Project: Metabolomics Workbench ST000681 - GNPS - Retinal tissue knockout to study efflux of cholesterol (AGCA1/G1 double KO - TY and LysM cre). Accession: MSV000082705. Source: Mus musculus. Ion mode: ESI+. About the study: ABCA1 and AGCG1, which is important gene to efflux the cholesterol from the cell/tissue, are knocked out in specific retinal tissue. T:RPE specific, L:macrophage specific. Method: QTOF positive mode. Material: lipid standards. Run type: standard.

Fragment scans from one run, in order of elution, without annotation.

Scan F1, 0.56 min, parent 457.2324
mass_to_charge <- c(71.0627, 455.2874, 457.2264, 455.2279, 455.2041, 390.2522, 261.1152, 455.1587, 386.2325, 455.3436, 390.1828, 390.3083, 455.1750, 438.2790, 267.1920, 127.0820, 221.1172, 249.1833, 119.0854, 267.1158, 390.2029, 351.2046, 267.1840, 59.0624, 213.1611, 175.1255, 390.2702, 369.2139)
y <- c(999, 423, 327, 229, 217, 201, 170, 149, 126, 114, 106, 106, 91, 90, 88, 85, 80, 76, 70, 70, 64, 60, 53, 49, 47, 43, 42, 41)

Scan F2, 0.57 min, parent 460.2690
mass_to_charge <- c(460.2663, 457.2349, 74.0978, 119.0841, 390.2646, 455.2136, 390.2840, 135.0815, 457.3185, 455.1579, 455.3006, 267.1910, 457.3396, 455.2758, 395.1065, 415.2294, 267.1237, 261.1117, 327.0745, 351.2350, 231.1712, 444.2494, 415.2052, 386.2236, 386.3421, 373.3055, 355.2526, 173.0852, 281.1418, 277.1400, 261.1055, 261.1279, 221.1329, 457.2762, 455.2472, 387.1665)
y <- c(999, 610, 600, 572, 382, 363, 312, 256, 218, 206, 196, 183, 174, 174, 162, 156, 150, 113, 111, 95, 93, 86, 83, 80, 80, 59, 58, 54, 51, 51, 49, 49, 45, 44, 43, 40)

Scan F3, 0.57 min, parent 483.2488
mass_to_charge <- c(475.2845, 460.2698, 455.1755, 457.2350, 483.2503, 416.2197, 69.0457, 455.2141, 457.3326, 135.0797, 97.0767, 415.2041, 457.3551, 390.2576, 251.0486, 415.2224)
y <- c(999, 331, 155, 137, 97, 84, 79, 73, 56, 50, 49, 43, 41, 41, 35, 33)

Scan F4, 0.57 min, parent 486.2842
mass_to_charge <- c(475.2784, 486.2862, 460.2805, 455.2177, 100.1139, 483.3190, 387.1848, 475.3136, 415.2164, 475.2342, 71.0608, 483.2549, 475.2064, 261.1071, 457.2317, 457.2101, 457.3172, 455.2678, 267.1234, 475.3383, 261.1313, 460.2434, 373.1841)
y <- c(999, 420, 228, 226, 180, 168, 168, 129, 127, 103, 100, 93, 92, 72, 56, 52, 52, 52, 49, 44, 39, 39, 31)

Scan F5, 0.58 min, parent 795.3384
mass_to_charge <- c(409.1632, 387.1816, 404.2080, 795.3403, 486.2836, 475.2612, 489.2685)
y <- c(999, 228, 146, 108, 68, 49, 45)

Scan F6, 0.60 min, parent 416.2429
mass_to_charge <- c(119.0840, 120.0882, 135.0799, 399.2591, 88.1116, 115.0579, 117.0709)
y <- c(999, 646, 71, 50, 42, 38, 36)

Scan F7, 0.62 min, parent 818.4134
mass_to_charge <- c(437.1931, 415.2118, 432.2334, 485.2620, 387.1801, 404.2068, 818.4191, 119.0852, 485.1503, 485.3515, 468.3224)
y <- c(999, 357, 211, 155, 105, 67, 58, 58, 54, 44, 32)

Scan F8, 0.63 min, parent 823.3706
mass_to_charge <- c(437.1925, 415.2121, 823.3692, 409.1614, 432.2386, 387.1795, 818.4183, 404.2038)
y <- c(999, 276, 183, 174, 173, 88, 64, 45)

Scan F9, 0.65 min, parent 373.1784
mass_to_charge <- c(337.1040, 149.0580, 318.2975, 59.0626, 315.1190, 337.2133, 373.1799, 332.1543, 315.1767)
y <- c(999, 396, 296, 216, 124, 75, 46, 45, 31)

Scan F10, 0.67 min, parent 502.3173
mass_to_charge <- c(473.2651, 502.3178, 88.1123, 415.2124, 453.1674)
y <- c(999, 219, 136, 119, 41)

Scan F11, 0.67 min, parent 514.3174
mass_to_charge <- c(473.2668, 502.3158, 415.2133, 514.3223)
y <- c(999, 272, 139, 84)

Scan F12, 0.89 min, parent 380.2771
mass_to_charge <- c(102.1275, 304.2992, 332.2118, 251.0443, 149.0227, 332.2822, 313.1432, 149.0585, 205.0853, 191.1799, 223.0652, 195.1243, 225.0435, 212.2383, 313.1711, 363.3068, 338.9652, 299.0663, 270.2446, 332.3269, 60.0829, 313.2033, 315.2476, 332.1623, 293.2026, 135.1152, 88.1139, 332.3423, 101.0625, 274.9756, 297.2398, 87.0493, 133.0872, 153.1289, 332.1216, 315.1215)
y <- c(999, 589, 430, 258, 228, 197, 191, 174, 171, 153, 145, 121, 113, 98, 94, 88, 86, 85, 84, 83, 78, 75, 61, 61, 57, 55, 52, 49, 47, 45, 44, 43, 42, 41, 38, 36)

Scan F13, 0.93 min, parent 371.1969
mass_to_charge <- c(366.1402, 59.0630, 366.2605, 163.0738, 343.1536, 279.0947, 301.1474, 366.2058, 337.2050, 187.1008, 259.1782, 349.2304, 360.2145, 360.3735, 366.3528, 360.1802, 147.0636, 129.0482)
y <- c(999, 658, 633, 519, 478, 239, 96, 67, 63, 41, 39, 38, 37, 37, 33, 32, 32, 30)

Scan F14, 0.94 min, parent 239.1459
mass_to_charge <- c(163.0746, 239.1423, 59.0529, 222.1419, 155.0441, 127.0525, 170.0820, 105.0351, 123.0824, 84.0840, 223.1212, 123.0392, 197.1067, 60.0570, 197.0938, 133.0871, 118.0926, 53.0412)
y <- c(999, 591, 427, 398, 323, 234, 232, 194, 165, 136, 133, 99, 94, 69, 62, 51, 48, 32)

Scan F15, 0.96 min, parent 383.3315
mass_to_charge <- c(365.1359, 383.3295, 301.1401, 318.3015, 343.1690, 163.0770)
y <- c(999, 505, 155, 141, 48, 35)

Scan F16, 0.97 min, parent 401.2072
mass_to_charge <- c(383.3303, 365.1370, 59.0623, 401.2063, 301.1436, 318.3021, 383.2829, 383.2481, 343.1728, 365.2931)
y <- c(999, 854, 497, 349, 232, 141, 78, 42, 36, 33)

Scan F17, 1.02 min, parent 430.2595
mass_to_charge <- c(362.3257, 274.2732, 300.2867, 88.1120, 341.0889, 256.2621, 315.1778, 163.0743, 164.0741, 362.2640, 327.2446, 165.0794, 311.2931)
y <- c(999, 495, 257, 182, 92, 78, 76, 69, 55, 50, 40, 37, 36)

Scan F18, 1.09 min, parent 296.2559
mass_to_charge <- c(149.0227, 276.2797, 279.1716, 296.2564, 205.0851, 59.0512, 251.1858)
y <- c(999, 307, 282, 202, 143, 38, 32)

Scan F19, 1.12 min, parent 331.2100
mass_to_charge <- c(331.2091, 267.1741, 149.0228, 314.1470, 150.0261, 211.1084, 206.0877, 91.0543, 155.0449, 266.9781, 182.9650, 92.0564, 59.0634, 205.0873, 267.1184, 232.1594, 250.1700, 267.0774, 174.9929, 176.9911, 98.9825, 267.2241, 314.2903, 313.2705, 225.1160, 290.1580, 253.0005, 88.1127, 241.0985, 246.2286)
y <- c(999, 255, 193, 161, 159, 143, 73, 71, 64, 43, 42, 35, 34, 33, 28, 26, 20, 15, 15, 14, 14, 13, 12, 12, 11, 11, 10, 10, 9, 8)

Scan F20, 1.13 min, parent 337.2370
mass_to_charge <- c(59.0623, 331.2087, 314.1479, 267.1726, 149.0231, 150.0254, 279.0956, 205.0828, 331.3341)
y <- c(999, 867, 119, 94, 87, 71, 38, 34, 30)

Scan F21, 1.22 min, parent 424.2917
mass_to_charge <- c(382.2613, 424.2959, 239.1497, 273.1683, 365.2274, 309.2259, 203.1270, 273.1865, 231.1611, 133.0856, 337.2218, 255.1740, 177.1148, 217.1444, 407.3316, 101.0600, 175.1270, 271.1974, 191.1261, 289.2060, 173.1164, 347.2390, 250.9840, 173.0781, 163.0965)
y <- c(999, 396, 248, 224, 161, 120, 117, 101, 84, 79, 69, 68, 58, 57, 57, 55, 48, 44, 42, 41, 37, 34, 34, 34, 31)

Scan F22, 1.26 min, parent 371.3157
mass_to_charge <- c(301.1411, 59.0625, 366.2620, 149.0244, 313.1513, 279.0971, 366.2227, 205.0876)
y <- c(999, 240, 156, 95, 60, 46, 38, 36)

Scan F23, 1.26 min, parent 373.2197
mass_to_charge <- c(301.1395, 373.2174, 371.1936, 366.2544, 149.0216, 313.1467, 366.2777, 313.1615, 371.2318, 205.0880, 279.0870)
y <- c(999, 392, 154, 138, 98, 96, 92, 68, 59, 56, 39)

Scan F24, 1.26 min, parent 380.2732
mass_to_charge <- c(301.1403, 102.1278, 373.2222, 380.2728, 366.2652, 371.2051, 115.0742, 373.1888, 279.0908, 366.2784, 313.1583, 251.0455, 356.1134, 149.0225, 313.2166, 373.2706, 133.0875, 251.0540, 313.1378, 371.2575, 233.0759, 195.1162, 60.0830, 373.3202, 366.2094)
y <- c(999, 609, 372, 174, 115, 110, 100, 99, 91, 81, 73, 65, 57, 54, 49, 45, 45, 44, 42, 38, 36, 36, 33, 30, 30)

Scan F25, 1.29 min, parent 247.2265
mass_to_charge <- c(243.1217, 142.0875, 160.0430, 230.1479, 243.1591, 243.1897, 212.1265, 229.1427, 205.0067, 159.0714, 158.1133, 157.0963, 142.0446, 71.0884, 112.0433)
y <- c(999, 202, 199, 154, 113, 113, 106, 88, 83, 73, 73, 73, 52, 37, 31)

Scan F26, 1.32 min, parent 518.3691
mass_to_charge <- c(383.3297, 301.1413, 381.2989, 159.0645, 441.3163, 518.3641, 383.2865, 292.9877, 317.2034)
y <- c(999, 348, 223, 218, 84, 66, 38, 33, 30)

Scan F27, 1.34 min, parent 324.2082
mass_to_charge <- c(115.0751, 289.1988, 87.0466, 307.2096, 239.1320, 59.0516, 163.0778, 101.0613, 239.1550, 261.2441, 256.2603, 307.1751, 97.0661, 149.0206, 57.0360, 173.1154, 194.0290, 261.1300, 258.2406, 278.1217, 176.0186, 155.0787, 230.2455, 279.1655, 174.1297, 258.2630, 231.1514, 176.0246, 175.1321, 203.1268, 87.0829, 172.1143, 131.0688, 127.0889, 258.0680, 243.1264)
y <- c(999, 953, 807, 769, 705, 637, 614, 545, 531, 524, 519, 474, 325, 323, 312, 302, 283, 262, 233, 226, 215, 202, 185, 181, 178, 174, 164, 161, 125, 116, 114, 106, 93, 91, 87, 84)

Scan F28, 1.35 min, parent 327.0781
mass_to_charge <- c(309.2299, 327.0824, 175.1349, 271.1864, 310.2333, 307.1801, 174.9900, 289.2014, 173.1194, 152.0622, 256.1635, 324.2231, 98.9857, 279.1608, 233.1730, 307.2016, 324.1896, 149.0322, 59.0627, 258.2384, 289.1724, 278.2088, 241.1169, 233.0464, 231.1551, 229.1066, 53.0398, 193.1453, 324.2402, 324.2650, 241.2232, 60.0563, 239.1452, 234.1795, 215.0258, 88.1071)
y <- c(999, 657, 404, 260, 189, 188, 179, 173, 156, 153, 144, 142, 135, 132, 121, 119, 117, 96, 82, 82, 77, 75, 70, 69, 69, 68, 66, 63, 61, 61, 53, 52, 52, 52, 50, 42)

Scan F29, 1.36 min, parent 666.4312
mass_to_charge <- c(149.0231, 666.4321, 184.0727, 391.2863, 167.0347, 332.3351, 309.2319, 279.1621, 337.2060, 327.0819, 391.2249, 327.0693, 324.2384, 307.2015, 332.2047, 332.3184)
y <- c(999, 800, 358, 272, 142, 135, 102, 83, 63, 63, 49, 48, 37, 37, 37, 33)

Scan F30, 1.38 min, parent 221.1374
mass_to_charge <- c(161.0963, 133.0995, 59.0520, 137.0940, 62.9845, 221.1398, 203.1441, 179.0507, 165.0890, 147.1162, 87.0461, 175.1092, 137.0594, 99.0409, 179.0759, 153.0943, 123.0816, 203.1753, 197.0419, 137.0692, 67.0578, 55.0583, 204.0887, 203.1180, 193.1651, 179.1047, 162.9545, 161.0663, 161.0162, 159.0770, 151.1168, 138.9691, 138.0637, 56.9636)
y <- c(999, 477, 419, 383, 303, 185, 178, 167, 160, 132, 131, 124, 110, 93, 83, 77, 69, 67, 66, 55, 51, 46, 45, 44, 43, 42, 40, 40, 40, 39, 38, 37, 37, 35)

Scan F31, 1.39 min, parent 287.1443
mass_to_charge <- c(287.1470, 203.1394, 128.9517, 221.1184, 59.0628, 245.1448, 221.1639, 220.9690, 270.1405, 179.1039, 221.0801, 161.0948, 245.1105, 179.0390, 270.2503, 270.2190, 215.1295, 270.2294, 142.0883, 252.2044, 221.1533, 221.2053, 179.0632, 169.0502, 197.0745, 270.1735, 189.1161, 141.0751, 221.1378, 269.1857, 241.2342, 197.0380, 175.1455, 229.1517, 227.2094, 227.1137)
y <- c(999, 175, 165, 157, 134, 130, 117, 110, 89, 88, 81, 76, 76, 73, 61, 56, 50, 47, 44, 43, 42, 42, 42, 41, 40, 38, 35, 31, 30, 28, 27, 24, 23, 22, 22, 22)

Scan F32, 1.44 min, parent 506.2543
mass_to_charge <- c(358.3676, 489.2273, 489.3008, 369.1682, 249.1141, 506.2558, 105.0684, 119.0485, 341.0884)
y <- c(999, 688, 201, 107, 106, 86, 59, 44, 43)

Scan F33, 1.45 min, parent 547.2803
mass_to_charge <- c(489.2264, 547.2783, 358.3651, 59.0625, 369.1702, 489.2989, 506.3311, 249.1124, 506.2542, 383.1468, 506.3991, 269.1306, 530.3828, 293.1031, 269.2038, 265.1167)
y <- c(999, 759, 583, 256, 175, 150, 150, 137, 101, 62, 46, 43, 35, 34, 30, 30)

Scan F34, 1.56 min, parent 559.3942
mass_to_charge <- c(59.0630, 542.3985, 175.1295, 291.1594, 542.3730, 412.3255, 301.1456, 557.6279, 233.1792, 412.3026, 299.1503, 291.2274, 500.2737, 176.1313, 234.1829, 350.2730, 541.4045, 292.1540, 173.1131, 475.2495, 113.0579, 426.3407, 335.1285, 128.9498, 286.2458, 281.1300, 281.1678, 277.1847, 248.1320, 483.3499, 463.9922, 292.1750, 373.2388)
y <- c(999, 572, 256, 235, 201, 192, 187, 142, 125, 105, 97, 88, 77, 69, 66, 64, 60, 59, 57, 56, 55, 53, 47, 44, 44, 43, 43, 43, 41, 38, 37, 37, 33)

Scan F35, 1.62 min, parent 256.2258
mass_to_charge <- c(256.2263, 163.0748, 239.1342, 127.0860, 214.1541, 172.9870, 154.9752, 133.0856, 149.9719, 59.0524, 105.0318, 155.0848, 131.9593, 205.1443, 84.0818, 57.0721, 85.0393, 173.0882, 203.1797, 59.0648, 113.9513, 239.1767)
y <- c(999, 992, 699, 343, 195, 161, 81, 79, 76, 75, 71, 49, 45, 43, 39, 37, 34, 32, 31, 31, 31, 30)

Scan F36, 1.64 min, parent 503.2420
mass_to_charge <- c(256.2264, 503.2430, 256.2629, 163.0743, 119.0857, 256.1643, 239.1438, 239.1255, 486.3496, 214.1568, 301.1369, 338.9669, 397.1640, 420.9745, 249.1140, 133.0638, 172.9862, 59.0620, 214.1034, 229.0824, 105.0686, 383.1887, 421.2329, 417.1277, 173.1301, 173.0908, 225.1991, 501.7305, 205.1381, 256.2881, 225.1017, 450.3555, 133.0911, 403.2016, 256.1324, 399.2323)
y <- c(999, 955, 753, 491, 360, 339, 336, 330, 236, 154, 124, 107, 105, 104, 86, 78, 74, 72, 71, 68, 67, 66, 62, 61, 59, 54, 51, 50, 48, 48, 48, 48, 48, 45, 45, 45)

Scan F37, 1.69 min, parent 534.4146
mass_to_charge <- c(534.4158, 503.2429, 520.3337, 520.2599, 383.1836, 249.1144, 383.3023, 475.2716, 520.3796, 369.1662, 517.3306, 520.4233, 503.2994, 503.3327, 329.2983)
y <- c(999, 349, 88, 73, 38, 35, 26, 23, 22, 17, 16, 16, 16, 14, 11)

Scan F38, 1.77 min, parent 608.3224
mass_to_charge <- c(608.3244, 532.3386, 473.2667, 561.2966, 548.3062, 492.2765, 313.1424, 561.4110, 463.2164, 561.3804, 489.2317, 327.2903, 149.0239, 104.1062, 205.0851, 216.9781, 433.2077)
y <- c(999, 420, 143, 118, 91, 71, 50, 47, 41, 34, 30, 30, 24, 18, 15, 15, 14)

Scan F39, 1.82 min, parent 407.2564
mass_to_charge <- c(407.2610, 155.0094, 129.1007, 253.2487, 301.1427, 59.0622, 149.0230, 264.1332, 129.0527, 349.2002)
y <- c(999, 380, 127, 67, 52, 52, 33, 18, 15, 14)

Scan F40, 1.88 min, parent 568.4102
mass_to_charge <- c(510.3536, 568.4070, 184.0727, 492.3433, 548.3096)
y <- c(999, 131, 123, 69, 33)
